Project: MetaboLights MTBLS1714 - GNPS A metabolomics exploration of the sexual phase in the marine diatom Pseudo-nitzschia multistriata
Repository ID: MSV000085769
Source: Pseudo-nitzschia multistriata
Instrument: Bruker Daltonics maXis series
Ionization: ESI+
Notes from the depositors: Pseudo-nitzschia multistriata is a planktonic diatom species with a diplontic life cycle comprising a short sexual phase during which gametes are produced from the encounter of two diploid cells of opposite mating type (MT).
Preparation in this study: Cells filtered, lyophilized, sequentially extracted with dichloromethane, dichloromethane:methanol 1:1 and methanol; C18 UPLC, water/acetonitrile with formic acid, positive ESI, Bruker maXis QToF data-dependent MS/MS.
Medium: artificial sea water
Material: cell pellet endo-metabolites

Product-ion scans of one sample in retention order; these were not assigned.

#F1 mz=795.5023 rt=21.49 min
1) [67.055,14]
2) [73.028,10]
3) [79.054,9]
4) [85.029,13]
5) [93.070,19]
6) [95.086,14]
7) [97.029,14]
8) [441.299,11]
9) [491.261,29]
10) [493.278,24]
11) [543.294,10]
12) [545.309,9]
13) [795.502,1000]

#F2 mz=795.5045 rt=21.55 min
1) [91.054,29]
2) [489.246,31]
3) [493.278,23]
4) [795.502,1000]

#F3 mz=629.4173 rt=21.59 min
1) [325.215,56]
2) [327.195,65]
3) [627.459,51]
4) [627.495,49]
5) [629.417,1000]

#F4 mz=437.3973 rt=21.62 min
1) [435.342,27]
2) [435.380,31]
3) [437.397,1000]

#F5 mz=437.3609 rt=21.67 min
1) [435.382,49]
2) [437.361,1000]

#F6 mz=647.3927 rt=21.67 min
1) [579.401,69]
2) [580.404,38]
3) [647.392,1000]

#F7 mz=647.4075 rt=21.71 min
1) [579.404,37]
2) [645.503,24]
3) [647.404,1000]

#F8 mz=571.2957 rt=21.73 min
1) [569.444,124]
2) [571.295,1000]

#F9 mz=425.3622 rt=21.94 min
1) [423.346,253]
2) [423.381,80]
3) [425.361,1000]

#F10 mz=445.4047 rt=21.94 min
1) [138.092,68]
2) [443.335,258]
3) [443.387,280]
4) [445.403,1000]

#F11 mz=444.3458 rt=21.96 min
1) [110.097,41]
2) [138.091,76]
3) [442.358,23]
4) [444.346,1000]

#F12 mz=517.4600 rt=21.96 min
1) [403.353,40]
2) [459.419,164]
3) [460.422,70]
4) [463.283,309]
5) [464.285,73]
6) [515.408,77]
7) [515.445,386]
8) [517.460,1000]

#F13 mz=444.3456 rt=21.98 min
1) [110.097,61]
2) [138.092,93]
3) [168.139,51]
4) [442.361,19]
5) [444.346,1000]

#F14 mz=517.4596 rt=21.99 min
1) [459.417,168]
2) [460.423,39]
3) [463.283,458]
4) [464.287,84]
5) [515.356,35]
6) [515.411,54]
7) [515.445,450]
8) [517.459,1000]

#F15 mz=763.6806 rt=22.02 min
1) [393.335,1000]
2) [394.339,206]
3) [631.434,47]
4) [761.578,273]

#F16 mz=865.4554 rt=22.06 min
1) [83.049,18]
2) [181.026,84]
3) [437.360,27]
4) [451.377,24]
5) [809.390,18]
6) [865.455,1000]

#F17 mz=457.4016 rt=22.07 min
1) [455.383,59]
2) [457.403,1000]

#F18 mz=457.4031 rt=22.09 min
1) [455.383,70]
2) [457.402,1000]

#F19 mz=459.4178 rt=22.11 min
1) [457.351,48]
2) [457.403,170]
3) [459.418,1000]

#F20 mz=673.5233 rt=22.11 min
1) [122.097,133]
2) [123.092,127]
3) [124.087,262]
4) [265.964,40]
5) [673.523,1000]

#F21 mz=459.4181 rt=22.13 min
1) [457.351,38]
2) [457.402,114]
3) [459.418,1000]

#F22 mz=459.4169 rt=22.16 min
1) [457.352,43]
2) [457.402,147]
3) [459.418,1000]

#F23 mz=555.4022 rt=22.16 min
1) [255.121,92]
2) [271.169,38]
3) [285.243,31]
4) [497.279,26]
5) [553.448,27]
6) [555.403,1000]

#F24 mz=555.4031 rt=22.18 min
1) [123.042,27]
2) [255.122,51]
3) [285.244,40]
4) [305.213,27]
5) [327.193,27]
6) [553.481,36]
7) [555.403,1000]

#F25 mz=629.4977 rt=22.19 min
1) [627.498,45]
2) [627.531,52]
3) [629.498,1000]

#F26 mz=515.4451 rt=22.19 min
1) [193.120,277]
2) [194.123,29]
3) [237.110,90]
4) [459.418,20]
5) [513.429,135]
6) [515.444,1000]

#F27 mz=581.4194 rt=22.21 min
1) [311.258,41]
2) [327.194,49]
3) [581.419,1000]

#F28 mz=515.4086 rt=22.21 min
1) [193.120,1000]
2) [194.124,112]
3) [237.110,295]
4) [238.114,46]
5) [513.428,148]
6) [515.406,68]

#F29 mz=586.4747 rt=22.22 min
1) [529.459,70]
2) [586.474,1000]

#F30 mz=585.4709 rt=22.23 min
1) [193.085,13]
2) [583.425,31]
3) [583.470,20]
4) [585.471,1000]

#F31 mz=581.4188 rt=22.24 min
1) [327.195,47]
2) [507.427,26]
3) [581.418,1000]

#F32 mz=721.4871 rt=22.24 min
1) [493.279,38]
2) [721.488,1000]

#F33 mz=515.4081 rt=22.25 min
1) [193.120,1000]
2) [194.124,90]
3) [237.110,219]
4) [513.428,228]
5) [515.406,121]

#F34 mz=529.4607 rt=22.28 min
1) [293.127,265]
2) [527.444,611]
3) [529.458,1000]

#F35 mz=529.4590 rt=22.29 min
1) [275.117,21]
2) [293.126,168]
3) [527.443,237]
4) [529.459,1000]

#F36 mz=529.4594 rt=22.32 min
1) [275.116,11]
2) [293.126,105]
3) [294.128,10]
4) [527.443,104]
5) [529.459,1000]

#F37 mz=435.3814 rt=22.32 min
1) [433.364,37]
2) [435.381,1000]

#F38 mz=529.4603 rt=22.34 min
1) [275.117,22]
2) [293.127,167]
3) [294.132,13]
4) [311.138,20]
5) [527.445,76]
6) [529.460,1000]

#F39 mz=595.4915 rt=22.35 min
1) [593.271,54]
2) [595.491,1000]

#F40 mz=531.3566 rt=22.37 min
1) [153.052,33]
2) [253.133,22]
3) [275.116,91]
4) [293.127,757]
5) [294.130,140]
6) [311.138,103]
7) [312.141,21]
8) [375.324,22]
9) [417.370,27]
10) [473.434,20]
11) [529.380,26]
12) [529.422,34]
13) [529.460,1000]
14) [531.357,434]

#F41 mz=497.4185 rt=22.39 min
1) [90.978,46]
2) [158.965,57]
3) [226.952,117]
4) [495.407,16]
5) [495.439,40]
6) [497.418,1000]

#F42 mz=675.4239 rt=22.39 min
1) [673.504,27]
2) [673.537,29]
3) [675.425,1000]

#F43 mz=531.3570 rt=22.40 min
1) [153.053,24]
2) [253.133,24]
3) [275.116,104]
4) [293.127,795]
5) [294.130,139]
6) [311.137,105]
7) [417.372,28]
8) [529.422,33]
9) [529.460,1000]
10) [531.356,488]

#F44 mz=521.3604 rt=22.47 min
1) [391.225,542]
2) [392.228,165]
3) [432.300,1000]
4) [433.304,289]
5) [434.306,46]
6) [519.438,73]
7) [519.475,159]

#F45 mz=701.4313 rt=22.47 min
1) [90.977,40]
2) [226.952,58]
3) [633.449,147]
4) [634.453,58]
5) [699.553,26]
6) [701.430,1000]

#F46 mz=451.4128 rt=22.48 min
1) [303.272,61]
2) [449.397,102]
3) [451.413,1000]

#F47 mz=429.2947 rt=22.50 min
1) [90.977,113]
2) [158.964,172]
3) [165.091,77]
4) [226.952,230]
5) [324.246,466]
6) [325.251,139]
7) [393.317,1000]
8) [394.321,241]
9) [395.312,42]

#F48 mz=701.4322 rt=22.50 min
1) [90.977,46]
2) [226.952,101]
3) [362.928,24]
4) [629.337,47]
5) [633.449,86]
6) [634.453,31]
7) [701.431,1000]

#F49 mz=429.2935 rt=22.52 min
1) [90.977,71]
2) [158.965,92]
3) [226.952,131]
4) [323.239,28]
5) [324.246,508]
6) [325.251,124]
7) [393.317,1000]
8) [394.320,250]
9) [395.319,37]

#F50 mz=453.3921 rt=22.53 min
1) [69.070,31]
2) [105.047,15]
3) [303.272,76]
4) [304.277,18]
5) [407.311,13]
6) [451.374,21]
7) [451.412,185]
8) [453.392,1000]

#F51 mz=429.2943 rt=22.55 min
1) [90.977,47]
2) [158.964,78]
3) [226.952,80]
4) [323.239,35]
5) [324.246,541]
6) [325.251,136]
7) [393.317,1000]
8) [394.320,213]
9) [395.322,35]

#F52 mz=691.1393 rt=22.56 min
1) [691.138,1000]

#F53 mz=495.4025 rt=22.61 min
1) [226.952,78]
2) [493.421,50]
3) [495.402,1000]

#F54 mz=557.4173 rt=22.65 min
1) [555.475,73]
2) [557.418,1000]

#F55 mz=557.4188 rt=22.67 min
1) [555.475,126]
2) [557.418,1000]

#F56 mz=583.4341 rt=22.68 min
1) [329.209,38]
2) [581.477,69]
3) [583.434,1000]

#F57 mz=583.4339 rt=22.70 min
1) [255.121,78]
2) [581.475,186]
3) [583.434,1000]

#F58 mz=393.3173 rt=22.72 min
1) [323.238,58]
2) [324.247,1000]
3) [325.251,278]
4) [326.242,33]
5) [393.317,741]

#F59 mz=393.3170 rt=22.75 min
1) [323.240,54]
2) [324.246,1000]
3) [325.251,243]
4) [326.256,51]
5) [393.317,744]

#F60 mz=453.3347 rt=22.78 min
1) [187.037,1000]
2) [188.041,115]
3) [451.377,295]
4) [451.415,77]
5) [453.335,183]
